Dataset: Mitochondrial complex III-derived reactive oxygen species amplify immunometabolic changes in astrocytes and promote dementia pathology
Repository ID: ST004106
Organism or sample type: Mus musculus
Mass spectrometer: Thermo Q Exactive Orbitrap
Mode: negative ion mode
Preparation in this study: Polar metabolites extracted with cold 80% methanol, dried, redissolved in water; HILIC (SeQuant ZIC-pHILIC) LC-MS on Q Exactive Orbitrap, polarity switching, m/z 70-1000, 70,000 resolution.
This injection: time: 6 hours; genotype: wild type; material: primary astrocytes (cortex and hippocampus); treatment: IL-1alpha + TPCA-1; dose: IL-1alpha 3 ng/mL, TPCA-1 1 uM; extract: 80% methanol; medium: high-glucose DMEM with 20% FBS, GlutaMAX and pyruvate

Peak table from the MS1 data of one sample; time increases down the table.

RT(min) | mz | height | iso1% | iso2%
7.72 | 207.999 | 4.9e4 | - | -
7.72 | 258.056 | 4.7e4 | - | -
7.72 | 489.162 | 2.9e4 | - | -
7.74 | 233.021 | 1.9e5 | - | -
7.74 | 206.002 | 1.4e5 | - | -
7.74 | 223.082 | 9.8e4 | - | -
7.74 | 292.052 | 9.4e4 | - | -
7.74 | 150.023 | 9.2e4 | - | -
7.74 | 188.036 | 9.2e4 | - | -
7.74 | 100.040 | 8.6e4 | - | -
7.74 | 434.124 | 8.1e4 | 34 | -
7.74 | 149.043 | 7.2e4 | - | -
7.74 | 148.050 | 6.6e4 | - | -
7.74 | 203.075 | 5.2e4 | - | -
7.74 | 203.073 | 5.0e4 | - | -
7.74 | 516.126 | 4.3e4 | - | -
7.74 | 202.119 | 3.8e4 | - | -
7.74 | 266.011 | 3.7e4 | - | -
7.74 | 149.041 | 3.5e4 | - | -
7.76 | 372.058 | 2.3e5 | - | -
7.76 | 319.076 | 1.6e5 | 11 | -
7.76 | 292.140 | 1.3e5 | 15 | -
7.76 | 148.038 | 7.2e4 | - | -
7.76 | 432.066 | 6.5e4 | - | -
7.76 | 379.085 | 5.3e4 | - | -
7.76 | 201.017 | 4.8e4 | - | -
7.76 | 374.055 | 4.0e4 | - | -
7.76 | 312.050 | 3.9e4 | - | -
7.76 | 199.072 | 3.9e4 | - | -
7.76 | 235.953 | 3.1e4 | - | -
7.76 | 141.012 | 3.1e4 | - | -
7.76 | 461.088 | 2.7e4 | - | -
7.78 | 454.061 | 8.5e4 | 30 | -
7.78 | 350.109 | 2.8e4 | - | -
7.80 | 127.015 | 3.7e5 | - | -
7.82 | 164.035 | 7.1e4 | - | -
7.82 | 215.033 | 5.7e4 | - | -
7.82 | 514.069 | 4.9e4 | 41 | -
7.82 | 306.058 | 3.8e4 | - | -
7.82 | 536.064 | 3.7e4 | - | -
7.84 | 199.038 | 5.7e4 | - | -
7.89 | 263.023 | 5.5e4 | - | -
7.89 | 367.028 | 5.3e4 | - | -
7.89 | 320.065 | 4.0e4 | - | -
7.89 | 277.073 | 3.7e4 | - | -
7.89 | 193.072 | 3.3e4 | - | -
7.89 | 211.020 | 3.0e4 | - | -
7.91 | 373.047 | 6.7e4 | - | -
7.91 | 314.041 | 6.0e4 | - | -
7.91 | 172.015 | 5.7e4 | - | -
7.91 | 287.989 | 5.5e4 | - | -
7.91 | 381.005 | 4.8e4 | - | -
7.91 | 158.061 | 3.6e4 | - | -
7.91 | 130.092 | 3.3e4 | - | -
7.91 | 183.041 | 2.8e4 | - | -
7.93 | 89.002 | 1.7e5 | - | -
7.93 | 187.033 | 1.3e5 | - | -
7.93 | 283.068 | 6.4e4 | - | -
7.93 | 187.030 | 5.0e4 | - | -
7.93 | 206.991 | 3.8e4 | - | -
7.93 | 433.068 | 2.8e4 | - | -
7.95 | 395.029 | 5.1e4 | - | -
7.95 | 133.052 | 3.2e4 | - | -
7.97 | 127.015 | 4.1e5 | - | -
7.97 | 313.039 | 3.1e5 | - | -
7.97 | 129.017 | 1.9e5 | - | -
7.97 | 288.986 | 1.7e5 | - | -
7.97 | 138.031 | 5.5e4 | - | -
7.97 | 94.990 | 4.2e4 | - | -
7.97 | 403.057 | 4.1e4 | - | -
7.97 | 215.129 | 3.5e4 | - | -
7.99 | 233.033 | 2.0e5 | - | -
7.99 | 343.049 | 1.7e5 | - | -
7.99 | 125.001 | 1.3e5 | - | -
7.99 | 270.975 | 9.2e4 | - | -
7.99 | 192.998 | 7.8e4 | - | -
7.99 | 211.008 | 5.9e4 | - | -
7.99 | 315.036 | 5.0e4 | - | -
7.99 | 217.012 | 4.8e4 | - | -
7.99 | 591.012 | 3.1e4 | 48 | -
8.01 | 179.056 | 2.5e5 | - | -
8.01 | 291.057 | 2.2e5 | 18 | 15
8.01 | 218.103 | 2.1e5 | - | -
8.01 | 159.066 | 1.1e5 | - | -
8.01 | 165.075 | 1.0e5 | - | -
8.01 | 114.024 | 9.2e4 | - | -
8.01 | 146.983 | 6.3e4 | - | -
8.01 | 253.030 | 5.6e4 | - | -
8.01 | 925.706 | 4.2e4 | - | -
8.03 | 115.021 | 3.2e5 | - | -
8.03 | 116.072 | 3.2e5 | - | -
8.03 | 221.012 | 3.0e5 | - | -
8.03 | 146.082 | 2.4e5 | - | -
8.03 | 447.034 | 1.2e5 | - | -
8.03 | 71.014 | 8.9e4 | - | -
8.03 | 313.026 | 8.4e4 | 20 | 39
8.03 | 507.042 | 7.5e4 | 47 | 22
8.03 | 373.060 | 6.4e4 | - | -
8.03 | 174.002 | 6.3e4 | - | -
8.03 | 395.041 | 6.1e4 | - | -
8.03 | 208.983 | 4.8e4 | - | -
8.03 | 268.992 | 3.6e4 | - | -
8.03 | 234.010 | 3.5e4 | - | -
8.03 | 283.041 | 3.4e4 | - | -
8.05 | 89.047 | 3.1e5 | - | -
8.05 | 425.040 | 1.4e5 | - | -
8.05 | 342.966 | 6.9e4 | - | -
8.05 | 344.051 | 3.7e4 | - | -
8.07 | 89.007 | 4.8e4 | - | -
8.09 | 162.023 | 9.9e4 | - | -
8.09 | 133.031 | 6.1e4 | - | -
8.09 | 320.971 | 3.7e4 | - | -
8.09 | 89.038 | 3.4e4 | - | -
8.11 | 146.046 | 8.4e4 | - | -
8.11 | 201.057 | 7.5e4 | - | -
8.11 | 258.984 | 6.2e4 | - | -
8.11 | 340.987 | 3.9e4 | - | -
8.13 | 94.972 | 1.0e5 | - | -
8.13 | 138.987 | 4.5e4 | - | -
8.13 | 178.960 | 3.8e4 | - | -
8.13 | 172.061 | 3.7e4 | - | -
8.13 | 427.037 | 3.7e4 | - | -
8.13 | 228.085 | 3.4e4 | - | -
8.16 | 448.036 | 4.0e4 | - | -
8.16 | 143.046 | 3.7e4 | - | -
8.16 | 123.028 | 3.6e4 | - | -
8.16 | 141.067 | 3.5e4 | - | -
8.16 | 463.008 | 3.4e4 | - | -
8.16 | 282.957 | 3.2e4 | - | -
8.18 | 89.047 | 1.8e5 | - | -
8.18 | 260.963 | 7.3e4 | - | -
8.18 | 174.077 | 5.8e4 | - | -
8.18 | 194.906 | 5.5e4 | - | -
8.18 | 239.140 | 4.0e4 | - | -
8.20 | 564.100 | 5.0e4 | 44 | -
8.20 | 116.065 | 4.8e4 | - | -
8.20 | 163.051 | 2.9e4 | - | -
8.20 | 133.051 | 2.8e4 | - | -
8.22 | 204.087 | 5.3e4 | - | -
8.22 | 504.092 | 5.0e4 | - | -
8.22 | 130.014 | 3.3e4 | - | -
8.24 | 201.049 | 1.0e5 | - | -
8.24 | 482.097 | 8.2e4 | 44 | 33
8.24 | 192.033 | 5.8e4 | - | -
8.24 | 288.094 | 4.9e4 | - | -
8.24 | 176.027 | 3.0e4 | - | -
8.26 | 127.015 | 4.2e5 | - | -
8.26 | 340.086 | 2.9e5 | 16 | 15
8.26 | 422.089 | 1.0e5 | - | -
8.26 | 174.030 | 7.9e4 | - | -
8.26 | 255.132 | 6.6e4 | - | -
8.26 | 201.015 | 4.4e4 | - | -
8.26 | 175.061 | 3.6e4 | - | -
8.26 | 208.934 | 3.4e4 | - | -
8.26 | 539.155 | 2.8e4 | - | -
8.28 | 400.094 | 1.1e5 | 43 | 26
8.28 | 315.141 | 6.6e4 | - | -
8.28 | 156.067 | 5.3e4 | - | -
8.28 | 134.028 | 4.5e4 | - | -
8.28 | 280.077 | 3.8e4 | - | -
8.28 | 234.039 | 3.6e4 | - | -
8.28 | 120.020 | 3.0e4 | - | -
8.28 | 296.039 | 2.9e4 | - | -
8.30 | 134.895 | 4.1e4 | - | -
8.30 | 214.048 | 3.1e4 | - | -
8.32 | 151.026 | 4.2e5 | - | -
8.32 | 116.068 | 2.6e5 | - | -
8.32 | 116.076 | 2.5e5 | 11 | 60
8.32 | 116.066 | 1.3e5 | - | -
8.32 | 116.038 | 7.1e4 | - | -
8.32 | 116.079 | 6.4e4 | - | -
8.32 | 196.072 | 4.0e4 | - | -
8.32 | 199.072 | 3.5e4 | - | -
8.32 | 212.060 | 3.3e4 | - | -
8.32 | 132.868 | 2.8e4 | - | -
8.34 | 116.067 | 2.3e5 | - | -
8.34 | 236.060 | 6.3e4 | - | -
8.34 | 116.105 | 5.4e4 | - | -
8.34 | 313.125 | 3.3e4 | - | -
8.34 | 152.002 | 3.0e4 | - | -
8.36 | 256.067 | 2.7e5 | 13 | 17
8.36 | 217.083 | 1.3e5 | - | -
8.36 | 338.070 | 1.1e5 | 15 | -
8.36 | 168.078 | 1.1e5 | - | -
8.36 | 196.059 | 6.5e4 | - | -
8.36 | 420.073 | 4.8e4 | - | -
8.36 | 480.081 | 2.9e4 | - | -
8.38 | 134.047 | 4.0e5 | - | -
8.38 | 398.079 | 3.8e4 | - | -
8.38 | 138.056 | 2.9e4 | - | -
8.45 | 75.009 | 4.1e5 | - | -
8.45 | 101.035 | 3.1e4 | - | -
8.47 | 122.025 | 4.2e5 | - | -
8.47 | 211.082 | 1.4e5 | - | -
8.47 | 187.038 | 6.5e4 | - | -
8.47 | 232.020 | 3.8e4 | - | -
8.47 | 226.012 | 3.6e4 | - | -
8.47 | 129.032 | 3.3e4 | - | -
8.47 | 163.015 | 3.3e4 | - | -
8.49 | 279.059 | 1.5e5 | - | -
